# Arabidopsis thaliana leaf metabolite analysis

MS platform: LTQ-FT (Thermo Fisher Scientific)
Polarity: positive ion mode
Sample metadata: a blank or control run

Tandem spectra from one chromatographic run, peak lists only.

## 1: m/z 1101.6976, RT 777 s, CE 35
strong (>30%): 665.268 1043.446
medium (5-30%): 485.204 486.182 607.330 647.349 666.246 892.306 1083.584 1084.713

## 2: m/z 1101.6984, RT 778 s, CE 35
strong (>30%): 665.195 1043.377
medium (5-30%): 485.257 486.208 607.205 647.293 666.322 892.380 1083.545 1084.654

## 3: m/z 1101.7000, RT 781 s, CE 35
strong (>30%): 665.251 1043.440
medium (5-30%): 485.229 486.282 607.288 647.291 666.392 892.320 1083.592 1084.624

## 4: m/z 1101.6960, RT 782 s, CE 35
strong (>30%): 665.275 666.275 1043.406
medium (5-30%): 485.244 486.314 607.348 647.249 892.371 1083.570 1084.493

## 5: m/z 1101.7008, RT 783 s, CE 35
strong (>30%): 665.255 666.394
medium (5-30%): 485.236 486.211 647.254 892.300 1043.425 1044.531 1083.564 1084.651

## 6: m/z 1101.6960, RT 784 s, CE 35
strong (>30%): 665.276 1043.383
medium (5-30%): 485.261 486.322 607.328 647.262 666.387 892.372 1083.553 1084.574

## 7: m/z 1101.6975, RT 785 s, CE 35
strong (>30%): 665.279 1043.367
medium (5-30%): 485.251 486.218 607.360 647.217 666.242 892.423 1083.564 1084.598

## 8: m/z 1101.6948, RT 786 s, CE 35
strong (>30%): 665.237 1043.341
medium (5-30%): 485.292 486.284 607.304 647.257 666.280 892.338 1083.560 1084.643

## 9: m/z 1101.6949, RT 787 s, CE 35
strong (>30%): 665.252 1043.388
medium (5-30%): 485.242 486.280 607.364 647.281 666.210 892.341 1083.525 1084.710

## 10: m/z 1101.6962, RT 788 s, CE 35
strong (>30%): 665.243 1043.372
medium (5-30%): 485.208 486.242 607.314 647.275 666.232 892.311 1083.573 1084.694

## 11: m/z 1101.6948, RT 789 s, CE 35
strong (>30%): 665.232 1043.421
medium (5-30%): 485.258 486.260 607.282 647.251 666.359 892.439 1083.566 1084.557

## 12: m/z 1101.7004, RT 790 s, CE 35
strong (>30%): 665.298 1043.439
medium (5-30%): 485.343 486.386 607.422 647.267 666.346 892.437 1044.437 1083.679

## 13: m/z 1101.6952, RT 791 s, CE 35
strong (>30%): 665.278 1043.375
medium (5-30%): 485.244 486.208 607.265 647.338 666.294 892.362 1083.623 1084.704

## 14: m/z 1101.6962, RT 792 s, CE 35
strong (>30%): 665.199 1043.437
medium (5-30%): 485.255 486.156 607.252 647.295 666.254 892.404 1083.531 1084.617

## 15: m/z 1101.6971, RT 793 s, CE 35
strong (>30%): 665.261 666.265 1043.377
medium (5-30%): 485.294 486.343 607.238 647.237 892.451 1083.451 1084.670

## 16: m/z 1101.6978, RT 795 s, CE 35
strong (>30%): 665.276 1043.344
medium (5-30%): 485.243 486.305 647.264 666.244 892.480 1044.495 1083.563 1084.603

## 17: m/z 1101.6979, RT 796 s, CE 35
strong (>30%): 665.212
medium (5-30%): 485.273 486.325 607.217 647.255 666.309 892.304 1043.372 1083.553 1084.620

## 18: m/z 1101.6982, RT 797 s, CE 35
strong (>30%): 665.251
medium (5-30%): 485.309 486.344 647.290 648.311 666.319 892.376 1043.437 1083.545 1084.502

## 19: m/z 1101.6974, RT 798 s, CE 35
strong (>30%): 665.285
medium (5-30%): 485.251 486.259 647.334 666.223 892.326 1043.453 1044.523 1083.587 1084.635

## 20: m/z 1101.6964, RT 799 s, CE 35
strong (>30%): 665.274 1043.402
medium (5-30%): 485.283 486.237 607.335 647.242 666.326 892.243 1044.619 1083.599

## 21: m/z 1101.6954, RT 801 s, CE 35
strong (>30%): 665.239
medium (5-30%): 485.257 486.254 607.265 647.256 666.308 892.471 1043.399 1083.560 1084.547

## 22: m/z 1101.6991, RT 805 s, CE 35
strong (>30%): 665.250 1043.346
medium (5-30%): 485.255 486.250 647.207 666.268 892.359 1044.534 1083.560 1084.534

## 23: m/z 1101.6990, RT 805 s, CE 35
strong (>30%): 665.227 1043.317
medium (5-30%): 485.283 486.369 647.227 666.329 892.288 1044.390 1083.573 1084.667

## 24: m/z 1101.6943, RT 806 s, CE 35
strong (>30%): 665.262 1043.371
medium (5-30%): 485.258 486.227 607.359 647.298 666.349 892.323 1083.609 1084.579

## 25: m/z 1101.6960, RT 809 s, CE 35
strong (>30%): 665.264 1043.451
medium (5-30%): 485.263 486.227 607.364 647.316 666.269 892.456 1083.585 1084.545

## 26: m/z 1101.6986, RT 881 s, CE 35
strong (>30%): 665.229 1043.448
medium (5-30%): 485.248 486.334 647.271 666.279 892.357 1044.430 1083.591 1084.653

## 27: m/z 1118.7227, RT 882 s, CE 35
strong (>30%): 1101.366
weak (<5%): 666.056 949.435 989.834 1043.834 1058.675 1071.538 1087.271 1098.724 1099.729

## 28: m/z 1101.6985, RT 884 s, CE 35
strong (>30%): 665.267 666.343 1043.373
medium (5-30%): 485.298 607.331 647.229 892.278 1044.512 1083.620 1084.713

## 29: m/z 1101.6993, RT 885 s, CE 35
strong (>30%): 665.242 1043.364
medium (5-30%): 485.205 607.301 647.273 666.317 892.429 1044.450 1083.664 1084.722

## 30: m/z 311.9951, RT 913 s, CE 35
strong (>30%): 246.073 247.048 248.066 269.943 283.005 284.046
medium (5-30%): 204.070 267.949 268.992 281.956

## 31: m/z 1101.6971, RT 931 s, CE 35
strong (>30%): 665.206 1043.324
medium (5-30%): 485.323 607.284 647.295 666.249 892.416 1044.383 1083.486 1084.539

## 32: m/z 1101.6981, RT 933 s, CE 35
strong (>30%): 665.290 1043.356 1083.574
medium (5-30%): 485.394 486.252 647.274 666.357 892.398 1044.439 1084.586

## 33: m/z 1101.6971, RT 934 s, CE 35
strong (>30%): 665.268 1043.365
medium (5-30%): 485.300 607.275 647.236 666.336 892.409 1044.428 1083.587 1084.659

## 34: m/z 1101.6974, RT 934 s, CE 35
strong (>30%): 665.263
medium (5-30%): 485.269 486.324 607.305 647.292 666.265 892.395 1043.413 1083.585 1084.649

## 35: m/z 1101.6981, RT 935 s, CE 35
strong (>30%): 665.228 1043.409
medium (5-30%): 485.233 486.268 647.289 666.267 892.427 1044.434 1083.569 1084.656

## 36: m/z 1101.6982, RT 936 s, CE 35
strong (>30%): 665.251 1043.414
medium (5-30%): 485.252 486.221 607.265 647.308 666.250 892.293 1083.516 1084.542

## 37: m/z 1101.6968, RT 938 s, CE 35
strong (>30%): 665.285 1043.385
medium (5-30%): 485.226 486.307 607.272 647.303 666.308 892.300 1083.573 1084.671

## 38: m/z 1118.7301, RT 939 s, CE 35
strong (>30%): 1101.488
weak (<5%): 559.302 865.980 920.840 1020.582 1043.628 1066.392 1070.615 1083.673 1099.570

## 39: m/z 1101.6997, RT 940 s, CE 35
strong (>30%): 665.275 1043.393
medium (5-30%): 485.301 486.200 647.255 666.333 892.364 1044.459 1083.601 1084.547

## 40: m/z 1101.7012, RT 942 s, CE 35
strong (>30%): 665.302 1043.405
medium (5-30%): 485.335 486.211 607.331 647.318 666.337 892.337 1083.580 1084.518

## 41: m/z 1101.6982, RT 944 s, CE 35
strong (>30%): 665.282 1043.341
medium (5-30%): 485.286 486.187 607.287 647.238 666.358 892.388 1083.569 1084.660

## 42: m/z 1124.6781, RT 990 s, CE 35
strong (>30%): 1065.644 1066.629
medium (5-30%): 994.601 1067.614 1105.572 1106.696 1107.739
weak (<5%): 995.603 1037.660 1095.725

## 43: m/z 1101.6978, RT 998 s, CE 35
strong (>30%): 665.239 666.337 1043.399
medium (5-30%): 485.332 607.251 647.169 892.440 1044.432 1083.542 1084.517

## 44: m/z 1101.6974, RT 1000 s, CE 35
strong (>30%): 665.258 666.248 1043.369
medium (5-30%): 485.261 607.293 647.303 892.285 1044.484 1083.640 1084.553

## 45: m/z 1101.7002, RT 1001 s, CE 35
strong (>30%): 665.244 666.350 1043.431
medium (5-30%): 485.300 607.309 647.276 892.384 1044.457 1083.572 1084.597

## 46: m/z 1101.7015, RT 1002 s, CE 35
strong (>30%): 665.307 1043.415
medium (5-30%): 485.243 486.268 607.264 647.249 666.268 892.411 1083.627 1084.618

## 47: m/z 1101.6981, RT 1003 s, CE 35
strong (>30%): 665.251 1043.383
medium (5-30%): 485.271 486.356 647.283 666.281 892.364 1044.370 1083.514 1084.640

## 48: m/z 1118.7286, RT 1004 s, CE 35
strong (>30%): 1101.436
medium (5-30%): 1043.282
weak (<5%): 665.374 843.421 944.723 1027.784 1037.159 1061.707 1083.503 1098.508

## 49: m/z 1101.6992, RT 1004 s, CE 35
strong (>30%): 665.198 1043.425
medium (5-30%): 485.282 486.220 607.237 647.229 666.298 892.287 1083.551 1084.508

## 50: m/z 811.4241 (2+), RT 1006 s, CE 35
strong (>30%): 736.591
medium (5-30%): 666.442 679.754 680.637 722.589 737.498 788.094 793.528 1164.525 1165.493

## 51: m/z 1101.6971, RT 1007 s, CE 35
strong (>30%): 665.203 1043.404
medium (5-30%): 485.311 486.311 607.226 647.174 666.214 892.330 1083.538 1084.533

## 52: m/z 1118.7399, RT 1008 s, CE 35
strong (>30%): 1101.419
weak (<5%): 892.692 1034.017 1043.155 1057.109 1058.913 1069.760 1070.950 1083.416 1102.233

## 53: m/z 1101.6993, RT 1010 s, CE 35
strong (>30%): 665.307 1043.429
medium (5-30%): 485.255 486.282 607.281 647.229 666.259 892.405 1083.551 1084.590

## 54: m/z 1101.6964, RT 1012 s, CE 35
strong (>30%): 665.268
medium (5-30%): 485.264 486.232 647.277 666.372 892.342 1043.451 1044.438 1083.528 1084.671

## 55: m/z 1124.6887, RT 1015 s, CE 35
strong (>30%): 1065.616 1066.660
medium (5-30%): 994.579 1067.648 1105.607 1106.664
weak (<5%): 995.557 1037.499 1095.649 1107.624

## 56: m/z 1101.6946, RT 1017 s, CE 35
strong (>30%): 665.280 1043.402
medium (5-30%): 485.229 486.272 607.281 647.240 666.258 892.362 1083.577 1084.539

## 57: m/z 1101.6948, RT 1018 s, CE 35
strong (>30%): 665.257
medium (5-30%): 485.280 486.275 647.280 666.343 892.254 1043.430 1044.541 1083.566 1084.740

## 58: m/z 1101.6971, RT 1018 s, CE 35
strong (>30%): 665.240 1043.462
medium (5-30%): 485.207 486.094 607.356 647.310 666.312 892.348 1083.546 1084.557

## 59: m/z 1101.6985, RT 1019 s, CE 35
strong (>30%): 665.251 1043.398
medium (5-30%): 485.206 486.236 607.338 647.311 666.339 892.349 1083.586 1084.621

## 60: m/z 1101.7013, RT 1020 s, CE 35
strong (>30%): 665.294 1043.401
medium (5-30%): 485.214 486.229 607.287 647.214 666.382 892.457 1083.575 1084.569

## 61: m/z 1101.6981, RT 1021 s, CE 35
strong (>30%): 665.243 1043.398
medium (5-30%): 485.325 486.236 647.327 666.349 892.391 1044.506 1083.513 1084.474

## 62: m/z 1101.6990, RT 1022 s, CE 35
strong (>30%): 665.226 666.218 1043.303
medium (5-30%): 485.231 486.190 647.301 892.385 1044.393 1083.676 1084.621

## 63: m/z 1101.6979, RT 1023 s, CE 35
strong (>30%): 665.239 1043.462
medium (5-30%): 485.273 486.175 607.319 647.275 666.328 892.450 1083.504 1084.598

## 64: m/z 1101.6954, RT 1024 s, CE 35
strong (>30%): 665.244 1043.407
medium (5-30%): 485.261 486.187 607.233 647.283 666.337 892.306 1083.548 1084.604

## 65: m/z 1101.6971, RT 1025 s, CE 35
strong (>30%): 665.301 1043.423
medium (5-30%): 485.339 486.343 607.274 647.271 666.244 892.404 1083.580 1084.686

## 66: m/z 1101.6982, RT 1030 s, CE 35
strong (>30%): 665.212
medium (5-30%): 485.357 607.310 647.304 666.254 892.421 1043.403 1044.425 1083.501 1084.590

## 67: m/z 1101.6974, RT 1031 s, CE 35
strong (>30%): 665.301 666.352 1043.449
medium (5-30%): 485.269 607.258 647.238 891.843 1044.455 1083.584 1084.698

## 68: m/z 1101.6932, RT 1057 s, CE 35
strong (>30%): 665.273 1043.402
medium (5-30%): 485.341 607.298 647.227 666.253 892.319 1044.493 1083.511 1084.626

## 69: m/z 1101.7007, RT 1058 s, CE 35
strong (>30%): 665.276 1043.402
medium (5-30%): 485.232 486.254 607.285 647.299 666.282 892.470 1083.617 1084.641

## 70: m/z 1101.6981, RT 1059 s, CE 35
strong (>30%): 665.225 666.328 1043.371
medium (5-30%): 485.241 647.250 648.408 892.337 1044.382 1083.532 1084.631

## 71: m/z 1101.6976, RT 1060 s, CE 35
strong (>30%): 665.258 1043.458
medium (5-30%): 485.345 607.271 647.243 666.262 892.360 1044.640 1083.555 1084.657

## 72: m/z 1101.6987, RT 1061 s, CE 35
strong (>30%): 665.337 1043.349
medium (5-30%): 485.208 607.328 647.251 648.231 666.367 892.451 1083.578 1084.537

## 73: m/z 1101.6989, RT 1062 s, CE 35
strong (>30%): 665.245 1043.421
medium (5-30%): 485.279 486.245 607.265 647.272 666.204 892.416 1083.602 1084.554

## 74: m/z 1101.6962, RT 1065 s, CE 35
strong (>30%): 665.233 1043.419
medium (5-30%): 485.221 486.170 504.295 607.331 647.227 666.338 892.323 1083.514

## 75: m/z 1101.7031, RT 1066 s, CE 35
strong (>30%): 665.265 1043.434
medium (5-30%): 485.296 486.207 647.272 648.312 666.312 892.428 1083.561 1084.622

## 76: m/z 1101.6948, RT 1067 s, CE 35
strong (>30%): 665.275 666.283 1043.399
medium (5-30%): 485.338 647.300 648.323 892.329 1044.514 1083.581 1084.603

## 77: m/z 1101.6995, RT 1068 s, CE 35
strong (>30%): 665.232 1043.398
medium (5-30%): 485.252 486.335 607.278 647.245 666.227 892.464 1083.563 1084.599

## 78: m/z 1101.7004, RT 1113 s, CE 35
strong (>30%): 665.240 1043.466
medium (5-30%): 485.318 486.292 607.279 647.264 666.256 892.359 1083.558 1084.636

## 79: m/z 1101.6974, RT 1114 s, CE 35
strong (>30%): 665.240 666.218 1043.404
medium (5-30%): 485.273 486.255 647.306 892.413 1044.515 1083.585 1084.608

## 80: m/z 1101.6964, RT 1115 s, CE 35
strong (>30%): 665.253
medium (5-30%): 485.238 486.233 607.266 647.279 666.342 892.409 1043.392 1083.613 1084.650

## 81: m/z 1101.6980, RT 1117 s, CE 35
strong (>30%): 665.200 666.352 1043.383
medium (5-30%): 485.331 486.357 647.267 648.400 1044.543 1083.603 1084.608

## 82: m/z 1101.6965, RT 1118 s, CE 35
strong (>30%): 665.351 1043.401
medium (5-30%): 485.290 486.241 647.225 666.325 892.420 1044.492 1083.479 1084.489

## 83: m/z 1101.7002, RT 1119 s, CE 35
strong (>30%): 665.268 1043.386
medium (5-30%): 485.278 486.327 607.333 647.274 666.297 892.443 1083.556 1084.592

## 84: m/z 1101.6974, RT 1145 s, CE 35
strong (>30%): 665.276 1043.394
medium (5-30%): 485.206 486.294 607.246 647.275 666.284 892.286 1044.507 1083.679

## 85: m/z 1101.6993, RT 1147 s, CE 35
strong (>30%): 665.253
medium (5-30%): 485.258 486.314 607.315 647.228 666.250 892.441 1043.428 1044.516 1083.613

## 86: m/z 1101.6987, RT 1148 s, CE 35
strong (>30%): 665.280 1043.387
medium (5-30%): 485.297 486.243 607.289 647.291 666.348 892.428 1083.556 1084.658

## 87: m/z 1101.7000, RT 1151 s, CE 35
strong (>30%): 665.263 666.254 1043.403
medium (5-30%): 485.330 486.327 607.257 647.297 892.272 1083.524 1084.636

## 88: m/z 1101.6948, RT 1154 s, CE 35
strong (>30%): 665.263 1043.437
medium (5-30%): 485.329 486.349 647.196 666.287 892.285 1044.550 1083.532 1084.609

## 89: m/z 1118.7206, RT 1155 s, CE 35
strong (>30%): 1101.322
weak (<5%): 666.379 889.564 984.047 1043.147 1043.787 1070.291 1084.876 1097.102 1099.278

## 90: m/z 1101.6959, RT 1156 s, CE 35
strong (>30%): 665.239 1043.449
medium (5-30%): 485.332 486.303 607.251 647.280 666.362 892.415 1083.576 1084.678

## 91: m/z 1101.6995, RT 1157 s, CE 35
strong (>30%): 665.228 1043.442
medium (5-30%): 485.246 607.262 647.264 666.257 892.380 1044.481 1083.553 1084.629

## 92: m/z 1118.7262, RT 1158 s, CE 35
strong (>30%): 1101.526
medium (5-30%): 1083.610 1100.837
weak (<5%): 859.693 1019.638 1030.874 1043.297 1073.191 1098.420 1099.251

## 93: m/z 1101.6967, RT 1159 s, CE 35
strong (>30%): 665.243 1043.424
medium (5-30%): 485.187 486.234 647.281 666.325 892.382 1044.536 1083.544 1084.546

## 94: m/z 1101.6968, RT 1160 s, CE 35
strong (>30%): 665.261 1043.393
medium (5-30%): 485.268 486.227 607.211 647.245 666.278 892.378 1083.568 1084.599

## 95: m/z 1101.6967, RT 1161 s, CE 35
strong (>30%): 665.270 1043.403
medium (5-30%): 485.194 486.213 607.325 647.304 666.241 892.319 1083.557 1084.617

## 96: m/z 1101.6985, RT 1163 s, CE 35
strong (>30%): 665.250 1043.451
medium (5-30%): 485.274 486.201 647.276 666.296 892.363 1044.599 1083.538 1084.578

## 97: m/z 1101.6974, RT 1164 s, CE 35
strong (>30%): 665.264 1043.432
medium (5-30%): 485.214 607.289 647.260 666.340 892.454 1044.562 1083.536 1084.614

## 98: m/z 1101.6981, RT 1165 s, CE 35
strong (>30%): 665.305
medium (5-30%): 485.350 486.282 607.298 647.248 666.308 892.347 1043.429 1083.642 1084.687

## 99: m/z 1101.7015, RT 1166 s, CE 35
strong (>30%): 665.203 1043.425
medium (5-30%): 485.201 486.237 607.284 647.296 666.302 892.360 1083.637 1084.743

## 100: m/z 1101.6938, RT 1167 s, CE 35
strong (>30%): 665.234
medium (5-30%): 485.222 607.341 647.224 666.298 892.351 1043.385 1044.418 1083.576 1084.597

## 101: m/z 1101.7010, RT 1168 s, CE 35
strong (>30%): 665.287 666.356 1043.360
medium (5-30%): 485.239 486.330 647.213 892.367 1044.479 1083.575 1084.674

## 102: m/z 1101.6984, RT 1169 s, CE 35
strong (>30%): 665.236 666.261 1043.406
medium (5-30%): 485.214 607.305 647.274 892.380 1044.489 1083.542 1084.610

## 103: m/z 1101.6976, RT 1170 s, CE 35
strong (>30%): 665.243 1043.421
medium (5-30%): 485.147 486.144 647.285 666.197 892.397 1044.581 1083.537 1084.668

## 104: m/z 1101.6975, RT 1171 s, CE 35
strong (>30%): 665.259 666.269 1043.373
medium (5-30%): 485.257 607.458 647.268 892.339 1044.449 1083.551 1084.610

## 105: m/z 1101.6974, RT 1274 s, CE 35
strong (>30%): 665.226 1043.390
medium (5-30%): 485.209 486.184 607.270 647.274 666.213 892.334 1083.567 1084.553

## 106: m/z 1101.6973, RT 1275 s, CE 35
strong (>30%): 665.271 666.276 1043.443 1083.546
medium (5-30%): 485.334 486.247 607.400 647.295 1044.461 1084.666

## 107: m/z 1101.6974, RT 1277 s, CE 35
strong (>30%): 665.248 666.286 1043.402
medium (5-30%): 485.257 486.319 647.206 892.346 1044.408 1083.591 1084.675

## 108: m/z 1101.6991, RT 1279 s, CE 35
strong (>30%): 665.250
medium (5-30%): 485.259 486.239 647.223 666.260 892.406 1043.440 1044.502 1083.563 1084.633

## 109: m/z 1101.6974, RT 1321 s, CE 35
strong (>30%): 665.303
medium (5-30%): 485.258 486.204 647.249 666.380 892.386 1043.460 1044.518 1083.570 1084.654

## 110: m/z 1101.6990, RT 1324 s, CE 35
strong (>30%): 665.250 666.364
medium (5-30%): 485.212 486.263 607.210 647.250 892.364 1043.411 1083.509 1084.652

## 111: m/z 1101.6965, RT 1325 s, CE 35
strong (>30%): 665.289 666.275 1043.422
medium (5-30%): 485.296 486.238 607.265 647.336 892.345 1083.590 1084.709

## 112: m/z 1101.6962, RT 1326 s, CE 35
strong (>30%): 665.294 666.302 1043.430
medium (5-30%): 485.296 486.306 607.366 647.280 892.366 1083.516 1084.567

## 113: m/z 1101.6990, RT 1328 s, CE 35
strong (>30%): 665.271 1043.390
medium (5-30%): 485.297 486.205 647.253 666.349 892.434 1044.498 1083.606 1084.599

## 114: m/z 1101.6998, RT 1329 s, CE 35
strong (>30%): 665.228 666.312 1043.356
medium (5-30%): 485.172 486.241 607.287 647.309 892.411 1083.539 1084.653

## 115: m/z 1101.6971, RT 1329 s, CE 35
strong (>30%): 665.330 666.351 1043.432
medium (5-30%): 485.249 486.211 647.331 892.399 1044.469 1083.574 1084.537

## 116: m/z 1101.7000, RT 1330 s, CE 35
strong (>30%): 665.292 1043.458
medium (5-30%): 485.281 486.234 607.378 647.212 666.378 892.379 1083.556 1084.534

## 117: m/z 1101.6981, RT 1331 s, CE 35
strong (>30%): 665.221 666.268 1043.432
medium (5-30%): 485.301 486.281 607.277 647.243 892.373 1083.483 1084.560

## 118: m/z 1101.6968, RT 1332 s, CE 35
strong (>30%): 665.223 666.351
medium (5-30%): 485.190 486.217 647.312 892.453 1043.403 1044.530 1083.539 1084.697
